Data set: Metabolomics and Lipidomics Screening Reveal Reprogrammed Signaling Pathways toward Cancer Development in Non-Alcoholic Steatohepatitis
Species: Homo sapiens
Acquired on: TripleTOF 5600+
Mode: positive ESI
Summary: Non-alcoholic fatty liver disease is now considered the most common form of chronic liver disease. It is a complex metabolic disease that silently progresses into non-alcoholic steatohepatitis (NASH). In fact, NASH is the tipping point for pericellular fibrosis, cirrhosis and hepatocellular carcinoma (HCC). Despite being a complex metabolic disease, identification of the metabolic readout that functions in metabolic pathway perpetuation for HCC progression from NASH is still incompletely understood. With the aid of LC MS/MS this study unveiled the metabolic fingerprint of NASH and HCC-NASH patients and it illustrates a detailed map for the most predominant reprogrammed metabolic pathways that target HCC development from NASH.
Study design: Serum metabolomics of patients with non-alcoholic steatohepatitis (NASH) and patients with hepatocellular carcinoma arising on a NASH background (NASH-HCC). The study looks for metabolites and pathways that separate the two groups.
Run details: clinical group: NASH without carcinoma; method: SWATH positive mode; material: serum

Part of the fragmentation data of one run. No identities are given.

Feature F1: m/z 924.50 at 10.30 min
Large at m/z 904.8207, 902.5288, 901.9546, 905.3331, 905.0773, 917.7607, 905.5639, 910.5573, 900.5600, 902.1518, 912.5236, 904.5668, 901.5643, 918.3339, 891.1518, 922.5581, 909.3487, 903.0969, 922.3660, 921.7194, 910.1783, 921.5353.

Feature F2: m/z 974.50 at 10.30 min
Large at m/z 971.3739, 956.3642, 960.3533, 960.8551, 960.6049, 971.7799, 957.5839, 956.5825, 944.1893, 971.6055, 968.9969, 956.0988, 946.7965, 965.4323, 972.6144, 964.5884, 959.3989, 955.3608, 958.5772, 952.7780, 949.5801, 964.9432.

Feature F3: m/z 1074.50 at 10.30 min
Large at m/z 1055.5775, 1061.1312, 1055.1206, 1066.6276, 1072.4410, 1071.9259, 1053.6569, 1048.6434, 1062.4333, 1071.4065, 1058.0079, 1050.6204, 1071.6572, 1055.3223, 1063.6500, 1060.6193, 1050.8942, 1053.9346, 1052.3667, 1062.6149, 1063.1558, 1064.3538.

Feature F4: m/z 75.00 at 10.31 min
Large at m/z 59.0496.
Medium at m/z 69.0443, 61.0331, 70.0644.
Small at m/z 60.0461, 58.0630, 72.0813, 53.0024, 60.0800, 51.0229, 73.0031, 56.0486.

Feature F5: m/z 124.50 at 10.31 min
Large at m/z 118.0848, 58.0647.
Medium at m/z 59.0483, 59.0718, 121.0297, 72.0795, 70.0654, 73.0632, 65.0379, 114.0900.
Small at m/z 93.0545, 91.0529, 119.0887, 106.0652, 69.0707, 117.0668, 79.0536, 56.0494, 122.0701, 84.0439, 83.0533, 53.0380.

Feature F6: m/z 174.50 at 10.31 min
Large at m/z 162.1120, 130.0633, 135.0425, 149.0223.
Medium at m/z 103.0378, 170.0969, 70.0640, 128.0621, 166.0829, 133.0636, 129.0674, 151.1139, 121.0311, 84.9577, 79.0527, 110.0638, 163.0420, 107.0805, 77.0384, 81.0671, 131.0633, 158.0925.

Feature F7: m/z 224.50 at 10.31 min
Large at m/z 149.0217, 205.1570, 159.0643, 220.1820, 165.0564, 93.0683.
Medium at m/z 177.0496, 217.1058, 73.0638, 185.1143, 145.1020, 143.0777, 91.0531, 77.0366, 129.0680, 207.1615, 219.1730, 119.0465, 177.1200, 203.1492, 148.0899, 161.0927.

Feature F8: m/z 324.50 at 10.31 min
Large at m/z 301.1202, 283.1084, 241.0970, 303.1311, 133.0849, 177.1124, 255.1095, 89.0600, 302.1275.
Medium at m/z 317.1155, 285.1244, 273.1601, 257.1302, 284.1102, 265.1667, 198.0807, 304.1387, 240.0893, 180.1006, 309.2318, 313.2262, 285.0929.

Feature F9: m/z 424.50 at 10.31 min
Large at m/z 133.0873, 185.1159, 413.2736, 409.1844, 299.1358, 177.1134, 281.0541, 419.1905, 89.0590, 403.1938, 404.2638, 398.7545, 401.1595, 398.2502, 295.0982, 420.2681, 149.0275, 406.7668, 405.1926, 399.2544.
Medium at m/z 407.2016, 283.1074.

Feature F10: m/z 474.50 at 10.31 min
Large at m/z 341.0182, 445.1192, 429.0903, 451.2248, 221.0849, 147.0666, 464.1906, 453.2236, 207.0341, 369.1258.
Medium at m/z 447.1161, 281.0527, 342.0203, 457.3037, 460.1702, 343.0150, 465.2026, 133.0865, 467.2798, 459.1664, 295.1025, 446.1190.

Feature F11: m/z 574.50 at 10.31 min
Large at m/z 221.0793, 569.2909, 559.4703, 554.1909, 557.2883, 553.3066, 561.3963, 547.3400, 554.3054, 568.2784, 562.3185, 555.2904, 560.3829, 311.1866, 191.0690, 556.3447, 567.2540, 564.3620.
Medium at m/z 464.2224, 566.2648, 347.2209, 567.3117.

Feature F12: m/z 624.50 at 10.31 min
Large at m/z 610.1809, 608.3372, 619.4926, 611.1792, 355.0680, 301.0381, 617.4720, 612.1786, 554.1860, 221.0813, 609.3525.
Medium at m/z 615.4403, 620.4934, 303.1708, 618.4803, 613.3172, 202.9997, 271.0287, 616.4384, 614.1850, 613.1927, 613.4199.

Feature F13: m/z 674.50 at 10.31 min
Large at m/z 655.3303, 657.3470, 654.3625, 301.0388, 664.4097, 656.3392, 501.0262, 554.1990, 670.3655, 575.1225, 665.4193, 634.1444, 355.0678, 669.3779, 429.0876.
Medium at m/z 177.0868, 203.0016, 655.0654, 671.3365, 355.1247, 555.2151, 517.0012.

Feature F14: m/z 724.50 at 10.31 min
Large at m/z 715.2971, 716.2969, 708.4357, 701.3884, 713.4006.
Medium at m/z 717.2978, 718.2734, 709.4509, 691.4181, 707.4400, 539.2612, 702.3780, 720.6656, 699.2899, 700.2687, 177.0867, 698.7969, 717.7829, 720.8625, 718.3964, 701.3094, 699.7920.

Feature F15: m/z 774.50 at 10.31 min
Large at m/z 768.4957, 752.4707, 758.2320, 759.2245, 765.4542, 751.4675, 753.2593, 766.4761, 769.4982, 752.3035, 755.8577, 756.6572, 768.9002, 761.4911, 767.7032, 757.4362, 752.9750, 765.2935, 765.1801, 752.8280, 760.2421.
Medium at m/z 753.4504.

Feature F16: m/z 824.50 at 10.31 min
Large at m/z 812.5216, 817.4691, 813.5166, 818.4859, 795.4950, 804.2760.
Medium at m/z 813.1090, 821.7560, 813.3055, 809.3263, 814.5114, 809.7074, 803.4125, 822.2980, 809.4996, 806.1504, 820.5002, 796.4838, 818.3137, 812.9113, 807.7070, 808.8012.

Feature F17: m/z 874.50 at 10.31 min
Large at m/z 852.5126, 857.5432, 856.5314, 860.3423, 853.5161, 861.5078, 862.5256, 858.5319, 868.5106, 857.3489, 854.5267, 857.7319, 861.3223, 860.5447, 862.3309.
Medium at m/z 859.1415, 855.5287, 872.5231, 872.8748, 852.9311, 852.1364, 869.3522.

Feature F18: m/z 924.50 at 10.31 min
Large at m/z 904.8230, 902.5242, 902.7364, 908.5277, 922.3248, 910.5347, 905.0641, 905.5664, 901.5486, 919.5270, 901.9386, 920.7847, 911.3552, 915.5639, 921.5568, 909.3599, 913.1418, 910.7371, 905.3632, 904.5619, 907.9434, 917.3190.

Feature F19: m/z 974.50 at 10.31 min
Large at m/z 960.6028, 960.8690, 960.3695, 963.7733, 972.0172, 964.8069, 957.5989, 964.3712, 961.1031, 955.5918, 970.5644, 960.1177, 958.5843, 957.3484, 956.3550, 959.3764, 965.5757, 952.5303, 972.3884, 951.5557, 959.6158, 952.5839.

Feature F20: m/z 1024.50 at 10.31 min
Large at m/z 1015.8749, 1015.3746, 1013.4076, 1022.3577, 1001.3634, 1022.6307, 1020.1508, 1019.6229, 1016.3938, 1012.6343, 988.4814, 1012.4095, 1016.1523, 993.3447, 1010.6304, 1003.6208, 1019.8680, 1021.4937, 1012.1028, 1001.6104, 1011.1395, 1016.6366.

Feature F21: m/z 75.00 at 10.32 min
Large at m/z 59.0499.
Medium at m/z 61.0397, 69.0441.
Small at m/z 60.0496, 53.0029, 58.0663, 72.0834, 53.0395, 70.0461, 65.0397, 73.0634, 72.0434.

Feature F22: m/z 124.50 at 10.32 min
Large at m/z 118.0854, 58.0654.
Medium at m/z 59.0493, 59.0719, 65.0380, 122.0945, 119.0898, 121.0909, 77.0384.
Small at m/z 72.0810, 121.0277, 81.0693, 73.0648, 70.0651, 91.0541, 108.0812, 114.0663, 93.0565, 116.0699, 114.0933, 58.0280, 96.0855.

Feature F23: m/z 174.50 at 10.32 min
Large at m/z 162.1132, 130.0657, 149.0258, 163.1214, 135.0460.
Medium at m/z 107.0471, 170.0927, 157.0934, 91.0573, 105.0700, 133.0645, 120.0829, 159.0992, 103.0459, 84.9600, 118.0747, 77.0399, 147.0769, 149.1137, 128.0598, 163.0403, 137.0945.

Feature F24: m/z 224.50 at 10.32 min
Large at m/z 149.0235, 205.1621, 220.1796, 217.1089, 165.0554, 73.0655, 159.0679, 222.1109, 219.1751, 207.1591.
Medium at m/z 209.1516, 93.0693, 211.1210, 218.2106, 217.1601, 129.0691, 214.0891, 131.0987, 77.0386, 166.0630, 198.1529, 195.1379.

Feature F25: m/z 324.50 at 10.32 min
Large at m/z 301.1194, 241.0986, 283.1091, 255.1147, 133.0869, 177.1128, 303.1335, 89.0603, 257.1256.
Medium at m/z 285.1261, 226.0762, 302.1265, 240.0935, 317.1177, 148.0758, 141.0569, 309.2222, 284.1096, 269.1337, 213.1053, 229.1015, 180.1038.

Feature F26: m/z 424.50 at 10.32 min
Large at m/z 133.0863, 295.1023, 409.2127, 403.1827, 387.2098, 398.2563, 89.0608, 420.2676, 406.7639, 221.0849, 399.1859, 418.2119, 177.1148, 415.2638, 413.2783, 421.2698, 299.1305, 149.0222, 385.1543, 407.1754, 410.2328, 207.0292.

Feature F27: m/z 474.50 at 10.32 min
Large at m/z 341.0190, 445.1148, 457.2955, 429.0891, 446.1206, 451.2318, 221.0818, 464.1913, 147.0640, 447.1151, 207.0327, 465.1847, 295.1038, 369.1208, 342.0193.
Medium at m/z 430.0864, 431.0838, 343.0201, 133.0855, 370.1208, 288.1580, 281.0506.

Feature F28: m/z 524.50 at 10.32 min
Large at m/z 281.0501, 519.1333, 282.0514.
Medium at m/z 503.1071, 415.0399, 147.0654, 221.0861, 283.0478, 510.2683, 509.2136, 341.0144, 520.1467, 504.1111, 299.0639, 513.1946, 326.9657, 353.1074, 315.2284.
Small at m/z 501.2376, 416.0368, 505.1072, 503.3195.

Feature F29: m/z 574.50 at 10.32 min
Large at m/z 221.0826, 570.2912, 561.4079, 552.2527, 567.2516, 555.2425, 569.3273, 464.2107, 551.2323, 571.2745, 191.0730, 561.2309, 554.1854, 553.2682, 123.0437, 570.3354, 558.2896, 559.4623, 569.2722, 569.3995, 557.3341.
Medium at m/z 550.3158.

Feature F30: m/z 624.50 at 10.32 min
Large at m/z 608.3478, 610.1816, 619.4898, 301.0370, 617.4712, 611.1909, 355.0724, 221.0834, 612.1860, 203.0027, 554.1827.
Medium at m/z 303.1747, 609.3403, 620.4919, 271.0298, 618.4669, 613.4132, 306.1820, 611.2880, 615.4359, 614.4207, 616.4434.
